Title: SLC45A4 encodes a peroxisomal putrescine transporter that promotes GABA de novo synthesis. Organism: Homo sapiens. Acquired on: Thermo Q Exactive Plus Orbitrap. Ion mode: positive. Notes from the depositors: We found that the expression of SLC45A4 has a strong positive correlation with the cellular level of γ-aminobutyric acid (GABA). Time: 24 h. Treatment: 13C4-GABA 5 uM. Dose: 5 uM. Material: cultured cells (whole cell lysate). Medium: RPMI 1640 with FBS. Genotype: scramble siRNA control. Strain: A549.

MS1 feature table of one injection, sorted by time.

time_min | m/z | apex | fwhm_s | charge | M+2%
1.33 | 781.590 | 5.7e4 | 3 | - | -
1.33 | 891.663 | 5.5e4 | 2 | - | -
1.34 | 726.502 | 2.5e5 | 5 | 1 | -
1.34 | 743.539 | 2.3e5 | 5 | - | -
1.34 | 728.556 | 2.0e5 | 4 | 1 | -
1.34 | 674.510 | 1.8e5 | 4 | - | -
1.34 | 691.510 | 1.5e5 | 4 | - | -
1.34 | 676.490 | 1.2e5 | 3 | - | -
1.34 | 688.490 | 1.1e5 | 4 | - | -
1.34 | 700.489 | 1.1e5 | 5 | 1 | -
1.34 | 688.525 | 1.0e5 | 4 | - | -
1.34 | 769.050 | 9.7e4 | 5 | - | -
1.34 | 698.510 | 5.9e4 | 3 | - | -
1.34 | 794.059 | 5.6e4 | 2 | - | -
1.34 | 368.264 | 4.2e4 | 3 | - | -
1.34 | 765.522 | 1.1e5 | 5 | - | -
1.34 | 824.553 | 1.0e5 | 7 | - | -
1.34 | 820.581 | 9.5e4 | 5 | - | -
1.34 | 771.067 | 8.4e4 | 5 | - | -
1.34 | 664.526 | 8.0e4 | 2 | - | -
1.34 | 745.051 | 6.2e4 | 2 | - | -
1.34 | 293.195 | 5.2e4 | 2 | - | -
1.35 | 691.543 | 1.9e5 | 4 | - | -
1.35 | 783.066 | 1.1e5 | 5 | - | -
1.35 | 858.550 | 1.1e5 | 7 | - | -
1.35 | 714.504 | 1.0e5 | 5 | - | -
1.35 | 840.643 | 7.7e4 | 2 | - | -
1.35 | 845.654 | 7.3e4 | 8 | - | -
1.35 | 722.594 | 6.1e4 | 4 | - | -
1.35 | 792.620 | 5.6e4 | 5 | - | -
1.35 | 800.613 | 2.6e5 | 5 | - | -
1.35 | 798.537 | 2.5e5 | 7 | - | -
1.35 | 758.060 | 1.2e5 | 5 | - | -
1.35 | 772.521 | 1.2e5 | 7 | - | -
1.35 | 675.514 | 7.6e4 | 3 | - | -
1.35 | 284.185 | 5.3e4 | 4 | - | -
1.36 | 625.659 | 1.4e5 | 4 | - | -
1.36 | 816.621 | 1.4e5 | 8 | - | -
1.36 | 813.681 | 1.2e5 | 3 | - | -
1.36 | 811.662 | 1.2e5 | 4 | 1 | -
1.36 | 399.263 | 7.1e4 | 5 | - | -
1.36 | 281.164 | 6.5e4 | 3 | - | -
1.36 | 430.388 | 5.9e4 | 3 | - | -
1.36 | 399.769 | 3.0e5 | 8 | - | -
1.36 | 731.604 | 7.0e4 | 3 | - | -
1.36 | 865.570 | 5.6e4 | 5 | - | -
1.36 | 190.050 | 5.1e4 | 3 | - | -
1.37 | 819.639 | 1.9e5 | 9 | - | -
1.37 | 313.333 | 1.1e5 | 2 | 2 | -
1.37 | 344.329 | 1.1e5 | 4 | - | -
1.37 | 713.711 | 1.1e5 | 4 | 1 | -
1.37 | 342.354 | 8.5e4 | 5 | - | -
1.37 | 650.438 | 7.2e4 | 2 | - | -
1.37 | 282.279 | 6.9e4 | 2 | - | -
1.37 | 87.056 | 4.9e4 | 5 | - | -
1.37 | 412.777 | 1.2e5 | 10 | 2 | -
1.37 | 836.539 | 9.7e4 | 7 | 1 | -
1.37 | 902.571 | 8.3e4 | 3 | - | -
1.37 | 729.589 | 6.5e4 | 4 | - | -
1.38 | 675.542 | 1.8e5 | 5 | 1 | -
1.38 | 689.558 | 1.6e5 | 4 | - | -
1.38 | 904.588 | 1.6e5 | 4 | 1 | -
1.38 | 161.110 | 6.2e4 | 46 | - | -
1.38 | 240.015 | 5.7e4 | 3 | - | -
1.39 | 385.753 | 1.8e5 | 8 | - | -
1.39 | 309.226 | 9.4e4 | 5 | - | -
1.39 | 723.539 | 5.9e4 | 3 | - | -
1.39 | 270.001 | 5.2e4 | 12 | - | -
1.39 | 496.339 | 1.7e5 | 4 | 1 | -
1.39 | 391.777 | 1.1e5 | 5 | - | -
1.39 | 522.355 | 7.3e4 | 4 | - | -
1.39 | 284.972 | 7.0e4 | 11 | - | -
1.39 | 550.350 | 6.7e4 | 3 | - | -
1.39 | 208.075 | 6.5e4 | 17 | - | -
1.39 | 812.545 | 5.9e4 | 2 | - | -
1.39 | 331.208 | 5.8e4 | 9 | - | -
1.39 | 508.302 | 5.5e4 | 4 | - | -
1.39 | 240.027 | 4.9e4 | 7 | - | -
1.39 | 356.978 | 4.3e4 | 2 | - | -
1.40 | 530.287 | 1.4e5 | 4 | - | -
1.40 | 316.001 | 1.1e5 | 9 | - | -
1.40 | 524.334 | 9.5e4 | 4 | - | -
1.40 | 304.284 | 8.5e4 | 5 | - | -
1.40 | 263.031 | 7.5e4 | 8 | - | -
1.40 | 219.174 | 7.9e4 | 5 | - | -
1.40 | 371.263 | 7.5e4 | 5 | - | -
1.40 | 230.247 | 5.7e4 | 4 | - | -
1.40 | 102.034 | 5.2e4 | 4 | - | -
1.40 | 158.096 | 4.1e4 | 3 | - | -
1.41 | 284.206 | 8.4e4 | 6 | - | -
1.41 | 524.370 | 6.6e4 | 4 | - | -
1.41 | 397.966 | 5.4e4 | 10 | - | -
1.41 | 244.263 | 5.2e4 | 2 | - | -
1.41 | 762.526 | 3.9e4 | 2 | - | -
1.41 | 478.323 | 1.4e5 | 4 | - | -
1.41 | 183.061 | 1.3e5 | 25 | - | -
1.41 | 144.927 | 7.8e4 | 19 | - | -
1.41 | 266.172 | 7.6e4 | 4 | - | -
1.41 | 464.307 | 6.4e4 | 3 | - | -
1.41 | 356.990 | 5.4e4 | 24 | - | -
1.42 | 315.963 | 6.5e4 | 27 | - | -
1.42 | 351.001 | 6.4e4 | 12 | - | -
1.42 | 184.024 | 5.5e4 | 18 | - | -
1.42 | 226.047 | 5.4e4 | 20 | - | -
1.42 | 257.099 | 3.9e4 | 3 | - | -
1.42 | 240.180 | 3.0e5 | 22 | - | -
1.42 | 195.624 | 2.6e5 | 4 | 2 | -
1.42 | 223.058 | 2.2e5 | 15 | - | -
1.42 | 380.997 | 8.1e4 | 14 | - | -
1.42 | 356.939 | 6.4e4 | 14 | - | -
1.42 | 106.997 | 5.2e4 | 13 | - | -
1.42 | 300.201 | 5.0e4 | 11 | - | -
1.43 | 304.007 | 2.1e5 | 15 | - | -
1.43 | 211.012 | 1.2e5 | 16 | - | -
1.43 | 340.996 | 1.2e5 | 21 | - | -
1.43 | 184.971 | 1.3e5 | 16 | - | -
1.43 | 154.645 | 1.2e5 | 4 | - | -
1.43 | 143.118 | 3.9e4 | 8 | - | -
1.44 | 107.120 | 1.6e5 | 14 | - | -
1.44 | 183.032 | 1.4e5 | 18 | - | -
1.44 | 196.952 | 9.9e4 | 13 | - | -
1.44 | 156.138 | 9.2e4 | 9 | - | -
1.44 | 198.951 | 8.7e4 | 18 | - | -
1.44 | 196.619 | 8.4e4 | 4 | - | -
1.44 | 130.123 | 6.9e4 | 9 | - | -
1.44 | 292.959 | 6.3e4 | 10 | - | -
1.44 | 90.977 | 6.2e4 | 14 | - | -
1.44 | 186.024 | 5.3e4 | 21 | - | -
1.44 | 322.196 | 4.7e4 | 9 | - | -
1.44 | 302.243 | 4.7e4 | 3 | - | -
1.44 | 242.046 | 4.4e4 | 2 | - | -
1.45 | 143.995 | 2.8e5 | 21 | - | -
1.45 | 183.024 | 2.4e5 | 22 | - | -
1.45 | 225.997 | 2.1e5 | 18 | - | -
1.45 | 239.665 | 2.1e5 | 11 | 2 | -
1.45 | 299.970 | 1.5e5 | 18 | - | -
1.45 | 266.974 | 1.4e5 | 16 | - | -
1.45 | 141.998 | 9.7e4 | 23 | - | -
1.45 | 92.071 | 8.9e4 | 10 | - | -
1.45 | 116.107 | 6.8e4 | 24 | - | -
1.45 | 438.943 | 6.8e4 | 15 | - | -
1.45 | 125.025 | 6.2e4 | 20 | - | -
1.45 | 237.945 | 6.1e4 | 30 | - | -
1.45 | 324.041 | 6.0e4 | 16 | - | -
1.45 | 274.974 | 5.3e4 | 11 | - | -
1.45 | 80.988 | 5.1e4 | 18 | - | -
1.45 | 182.982 | 4.9e4 | 6 | - | -
1.45 | 355.154 | 4.4e4 | 4 | - | -
1.45 | 105.996 | 2.3e5 | 16 | - | -
1.45 | 112.112 | 1.9e5 | 12 | - | -
1.45 | 157.083 | 1.3e5 | 9 | - | -
1.45 | 281.029 | 1.1e5 | 24 | - | -
1.45 | 297.006 | 1.0e5 | 27 | - | -
1.45 | 112.979 | 1.0e5 | 18 | - | -
1.45 | 160.181 | 8.5e4 | 13 | - | -
1.45 | 112.087 | 6.5e4 | 16 | - | -
1.45 | 168.052 | 6.0e4 | 24 | - | -
1.45 | 195.044 | 5.2e4 | 21 | - | -
1.45 | 325.036 | 5.2e4 | 16 | - | -
1.45 | 284.010 | 4.3e4 | 12 | - | -
1.45 | 189.052 | 3.7e4 | 2 | - | -
1.46 | 159.185 | 2.0e5 | 14 | - | -
1.46 | 139.018 | 1.5e5 | 19 | - | -
1.46 | 187.998 | 1.4e5 | 13 | - | -
1.46 | 298.994 | 1.4e5 | 14 | - | -
1.46 | 84.081 | 6.4e4 | 14 | - | -
1.46 | 175.180 | 5.9e4 | 12 | - | -
1.46 | 332.990 | 5.6e4 | 18 | - | -
1.46 | 200.128 | 5.2e4 | 7 | - | -
1.46 | 106.972 | 5.1e4 | 10 | - | -
1.46 | 91.441 | 4.9e4 | 6 | - | -
1.46 | 348.977 | 4.6e4 | 2 | - | -
1.46 | 181.981 | 2.3e5 | 16 | - | -
1.46 | 226.987 | 1.8e5 | 16 | - | -
1.46 | 255.980 | 1.4e5 | 25 | - | -
1.46 | 392.347 | 1.1e5 | 15 | - | -
1.46 | 189.018 | 9.5e4 | 24 | - | -
1.46 | 115.087 | 6.6e4 | 37 | - | -
1.46 | 424.962 | 5.5e4 | 14 | - | -
1.46 | 365.018 | 5.1e4 | 13 | - | -
1.46 | 159.659 | 4.1e4 | 3 | - | -
1.46 | 354.941 | 3.7e4 | 5 | - | -
1.47 | 256.964 | 2.9e5 | 15 | - | -
1.47 | 231.254 | 2.7e5 | 11 | 1 | -
1.47 | 480.978 | 1.4e5 | 13 | - | -
1.47 | 281.951 | 1.3e5 | 19 | - | -
1.47 | 185.045 | 1.1e5 | 13 | - | -
1.47 | 578.959 | 1.1e5 | 12 | - | -
1.47 | 147.162 | 9.4e4 | 12 | - | -
1.47 | 362.956 | 7.8e4 | 16 | - | -
1.47 | 174.082 | 7.7e4 | 9 | - | -
1.47 | 460.962 | 7.0e4 | 15 | - | -
1.47 | 323.991 | 6.2e4 | 14 | - | -
1.47 | 264.977 | 5.3e4 | 14 | - | -
1.47 | 248.169 | 4.6e4 | 13 | - | -
1.47 | 204.226 | 2.8e5 | 11 | - | -
1.47 | 496.956 | 2.7e5 | 15 | 1 | -
1.47 | 249.001 | 1.3e5 | 19 | - | -
1.47 | 261.130 | 9.5e4 | 9 | - | -
1.47 | 301.983 | 7.4e4 | 16 | - | -
1.47 | 224.000 | 6.8e4 | 15 | - | -
1.47 | 286.948 | 5.7e4 | 37 | - | -
1.47 | 165.013 | 5.1e4 | 11 | - | -
1.47 | 166.086 | 4.3e4 | 38 | - | -
1.47 | 165.112 | 4.3e4 | 3 | - | -
1.47 | 282.025 | 4.2e4 | 3 | - | -
1.47 | 78.956 | 4.0e4 | 8 | - | -
1.47 | 436.944 | 3.9e4 | 5 | - | -
1.48 | 419.274 | 2.7e5 | 28 | 1 | -
1.48 | 411.009 | 8.2e4 | 13 | - | -
1.48 | 167.055 | 7.6e4 | 21 | - | -
1.48 | 342.034 | 6.4e4 | 13 | - | -
1.48 | 179.035 | 6.0e4 | 20 | - | -
1.48 | 141.983 | 6.0e4 | 21 | - | -
1.48 | 243.045 | 4.3e4 | 5 | - | -
1.48 | 660.961 | 4.0e4 | 7 | - | -
1.48 | 208.024 | 1.4e5 | 18 | - | -
1.48 | 455.979 | 1.4e5 | 14 | - | -
1.48 | 232.657 | 1.1e5 | 11 | - | -
1.48 | 101.071 | 9.1e4 | 26 | - | -
1.48 | 414.953 | 9.0e4 | 8 | - | -
1.48 | 74.061 | 8.4e4 | 18 | - | -
1.48 | 126.022 | 6.9e4 | 19 | - | -
1.48 | 503.976 | 6.2e4 | 11 | - | -
1.48 | 116.071 | 6.0e4 | 29 | - | -
1.48 | 240.002 | 5.0e4 | 18 | - | -
1.48 | 427.990 | 4.8e4 | 12 | - | -
1.48 | 247.968 | 3.8e4 | 2 | - | -
1.48 | 157.170 | 3.8e4 | 4 | - | -
1.48 | 207.159 | 3.7e4 | 3 | - | -
1.49 | 97.992 | 1.1e5 | 19 | - | -
1.49 | 486.995 | 1.1e5 | 15 | - | -
1.49 | 584.975 | 1.1e5 | 11 | - | -
1.49 | 398.988 | 8.9e4 | 11 | - | -
1.49 | 440.002 | 6.9e4 | 14 | - | -
1.49 | 449.336 | 6.4e4 | 10 | - | -
1.49 | 102.055 | 5.4e4 | 22 | - | -
1.49 | 250.948 | 5.1e4 | 10 | - | -
1.49 | 167.670 | 4.5e4 | 10 | - | -
1.49 | 562.981 | 4.4e4 | 12 | - | -
1.50 | 247.166 | 2.7e5 | 22 | - | -
1.50 | 152.948 | 2.0e5 | 19 | - | -
1.50 | 248.004 | 1.2e5 | 16 | - | -
1.50 | 159.970 | 9.3e4 | 27 | - | -
1.50 | 316.985 | 9.3e4 | 11 | - | -
1.50 | 202.019 | 7.6e4 | 16 | - | -
1.50 | 202.180 | 5.3e4 | 23 | - | -
1.50 | 113.071 | 4.9e4 | 38 | - | -
1.50 | 243.053 | 4.7e4 | 10 | - | -
1.50 | 324.986 | 4.5e4 | 12 | - | -
1.50 | 406.989 | 4.0e4 | 9 | - | -
1.50 | 204.220 | 3.7e4 | 4 | - | -
1.50 | 130.142 | 3.4e4 | 4 | - | -
1.50 | 364.016 | 2.2e5 | 18 | - | -
1.50 | 358.011 | 1.8e5 | 14 | - | -
1.50 | 345.987 | 1.6e5 | 13 | - | -
1.50 | 239.148 | 8.7e4 | 15 | - | -
1.50 | 342.960 | 7.6e4 | 17 | - | -
1.50 | 115.619 | 6.7e4 | 12 | - | -
1.50 | 508.990 | 5.8e4 | 11 | - | -
1.50 | 175.152 | 5.8e4 | 12 | - | -
1.50 | 188.195 | 5.5e4 | 10 | - | -
1.50 | 307.062 | 5.3e4 | 17 | - | -
1.50 | 237.028 | 5.1e4 | 9 | - | -
1.50 | 244.066 | 4.7e4 | 9 | - | -
1.50 | 568.998 | 4.6e4 | 5 | - | -
1.50 | 602.920 | 4.1e4 | 3 | - | -
1.50 | 343.009 | 3.8e4 | 5 | - | -
1.50 | 201.020 | 3.8e4 | 3 | - | -
1.50 | 189.052 | 3.4e4 | 3 | - | -
1.51 | 323.039 | 3.0e5 | 18 | - | -
1.51 | 104.107 | 1.2e5 | 21 | - | -
1.51 | 154.946 | 9.5e4 | 17 | - | -
1.51 | 264.985 | 8.8e4 | 15 | - | -
1.51 | 183.011 | 6.4e4 | 19 | - | -
1.51 | 210.956 | 5.8e4 | 14 | - | -
1.51 | 243.178 | 4.8e4 | 34 | - | -
1.51 | 242.046 | 4.3e4 | 6 | - | -
1.51 | 223.002 | 4.0e4 | 4 | - | -
1.51 | 182.974 | 3.8e4 | 9 | - | -
1.51 | 155.154 | 3.7e4 | 3 | - | -
1.51 | 404.992 | 3.0e5 | 16 | 1 | -
1.51 | 282.013 | 2.7e5 | 17 | 1 | -
1.51 | 204.015 | 2.4e5 | 17 | - | -
1.51 | 106.086 | 1.6e5 | 20 | - | -
1.51 | 207.027 | 9.0e4 | 20 | - | -
1.51 | 215.977 | 8.0e4 | 14 | - | -
1.51 | 265.176 | 7.5e4 | 16 | - | -
1.51 | 362.982 | 5.0e4 | 24 | - | -
1.51 | 331.003 | 4.9e4 | 17 | - | -
1.51 | 408.342 | 4.4e4 | 4 | - | -
1.51 | 348.976 | 4.2e4 | 5 | - | -
1.51 | 89.060 | 3.9e4 | 16 | - | -
1.52 | 186.043 | 1.5e5 | 16 | - | -
1.52 | 286.941 | 8.6e4 | 18 | - | -
1.52 | 129.052 | 8.0e4 | 14 | - | -
1.52 | 116.986 | 7.7e4 | 18 | - | -
1.52 | 100.087 | 7.6e4 | 21 | - | -
1.52 | 322.005 | 7.0e4 | 20 | - | -
1.52 | 150.112 | 5.6e4 | 18 | - | -
1.52 | 140.999 | 5.0e4 | 20 | - | -
1.52 | 337.983 | 4.5e4 | 28 | - | -
1.52 | 219.017 | 2.0e5 | 13 | - | -
1.52 | 177.007 | 1.8e5 | 19 | - | -
1.52 | 142.035 | 1.7e5 | 26 | - | -
1.52 | 136.062 | 7.0e4 | 31 | - | -
1.52 | 182.991 | 4.7e4 | 16 | - | -
1.53 | 444.984 | 3.7e4 | 5 | - | -
1.53 | 145.133 | 3.5e4 | 20 | - | -
1.53 | 378.959 | 1.1e5 | 23 | - | -
1.53 | 202.026 | 7.9e4 | 15 | - | -
1.53 | 282.024 | 4.8e4 | 2 | - | -
1.54 | 118.086 | 2.4e5 | 21 | - | -
1.54 | 323.002 | 1.7e5 | 14 | - | -
1.54 | 134.117 | 1.3e5 | 21 | - | -
1.54 | 164.007 | 1.0e5 | 15 | - | -
1.54 | 104.071 | 9.6e4 | 18 | - | -
1.54 | 147.112 | 8.6e4 | 26 | - | -
1.54 | 359.991 | 4.0e4 | 4 | - | -
1.54 | 94.071 | 3.2e4 | 6 | - | -
1.55 | 240.975 | 1.3e5 | 26 | - | -
1.55 | 245.042 | 1.1e5 | 20 | - | -
1.55 | 194.117 | 9.9e4 | 20 | - | -
1.55 | 401.206 | 7.6e4 | 29 | - | -
1.55 | 125.071 | 5.8e4 | 37 | - | -
1.55 | 127.123 | 4.6e4 | 13 | - | -
1.55 | 384.976 | 3.9e4 | 7 | - | -
1.55 | 172.097 | 3.1e4 | 3 | - | -
1.55 | 202.056 | 1.6e5 | 20 | - | -
1.55 | 87.056 | 8.0e4 | 38 | - | -
1.55 | 72.081 | 6.6e4 | 31 | - | -
1.55 | 325.018 | 4.2e4 | 21 | - | -
1.55 | 156.102 | 4.0e4 | 12 | - | -
1.55 | 436.944 | 3.4e4 | 2 | - | -
1.56 | 178.122 | 6.1e4 | 26 | - | -
1.56 | 139.050 | 5.1e4 | 22 | - | -
1.56 | 145.097 | 5.0e4 | 25 | - | -
1.56 | 185.049 | 4.5e4 | 4 | - | -
1.56 | 223.173 | 3.6e4 | 31 | - | -
1.56 | 166.107 | 3.5e4 | 3 | - | -
1.56 | 176.996 | 1.8e5 | 19 | - | -
1.56 | 219.037 | 5.3e4 | 22 | - | -
1.56 | 288.944 | 4.4e4 | 30 | - | -
1.57 | 158.165 | 1.2e5 | 27 | - | -
1.57 | 132.102 | 7.0e4 | 38 | - | -
1.57 | 234.917 | 4.7e4 | 16 | - | -
1.57 | 146.081 | 4.2e4 | 11 | - | -
1.57 | 90.055 | 4.1e4 | 26 | - | -
1.57 | 360.979 | 4.5e4 | 8 | - | -
1.57 | 143.081 | 3.3e4 | 6 | - | -
1.58 | 90.092 | 1.0e5 | 28 | - | -
1.58 | 168.946 | 7.2e4 | 24 | - | -
1.58 | 215.223 | 6.8e4 | 21 | - | -
1.58 | 296.956 | 7.3e4 | 27 | - | -
1.59 | 158.972 | 9.7e4 | 25 | - | -
1.59 | 252.939 | 5.7e4 | 23 | - | -
1.59 | 120.102 | 3.3e4 | 2 | - | -
1.60 | 162.008 | 1.8e5 | 19 | - | -
1.60 | 89.108 | 6.1e4 | 36 | - | -
1.60 | 250.941 | 6.1e4 | 18 | - | -
1.60 | 280.979 | 4.9e4 | 23 | - | -
1.60 | 222.112 | 3.8e4 | 8 | - | -
1.60 | 132.089 | 3.4e4 | 3 | - | -
1.61 | 134.081 | 4.2e4 | 27 | - | -
1.61 | 166.048 | 3.3e4 | 3 | - | -
1.61 | 287.220 | 3.3e4 | 9 | - | -
1.61 | 162.005 | 3.3e4 | 5 | - | -
1.61 | 96.045 | 5.4e4 | 28 | - | -
1.61 | 397.966 | 3.3e4 | 4 | - | -
1.61 | 172.028 | 3.3e4 | 9 | - | -
1.61 | 117.091 | 3.3e4 | 4 | - | -
1.62 | 89.079 | 5.6e4 | 40 | - | -
1.62 | 166.107 | 3.1e4 | 5 | - | -
1.62 | 180.138 | 3.3e4 | 10 | - | -
1.63 | 180.995 | 6.4e4 | 22 | - | -
1.63 | 204.945 | 5.3e4 | 35 | - | -
1.64 | 235.912 | 1.2e5 | 24 | - | -
1.64 | 214.987 | 6.6e4 | 13 | - | -
1.64 | 138.968 | 4.5e4 | 17 | - | -
1.65 | 220.970 | 6.9e4 | 18 | - | -
1.65 | 325.143 | 3.6e4 | 28 | - | -
1.65 | 201.996 | 3.9e4 | 8 | - | -
1.66 | 132.065 | 4.3e4 | 27 | - | -
1.66 | 216.027 | 3.4e4 | 7 | - | -
1.66 | 233.914 | 1.3e5 | 23 | - | -
1.66 | 120.987 | 1.0e5 | 14 | - | -
1.66 | 103.956 | 4.2e4 | 22 | - | -
1.67 | 196.154 | 1.5e5 | 34 | - | -
1.67 | 354.962 | 5.6e4 | 15 | - | -
1.68 | 149.013 | 2.1e5 | 32 | - | -
1.68 | 113.107 | 1.4e5 | 40 | - | -
1.68 | 140.986 | 3.5e4 | 11 | - | -
1.69 | 239.018 | 4.0e4 | 22 | - | -
1.69 | 151.011 | 1.0e5 | 32 | - | -
1.70 | 179.994 | 8.6e4 | 19 | - | -
1.70 | 85.076 | 7.4e4 | 40 | - | -
1.70 | 763.595 | 3.4e4 | 5 | - | -
1.71 | 87.092 | 7.3e4 | 39 | - | -
1.71 | 239.944 | 3.9e4 | 21 | - | -
1.71 | 126.091 | 3.7e4 | 6 | - | -
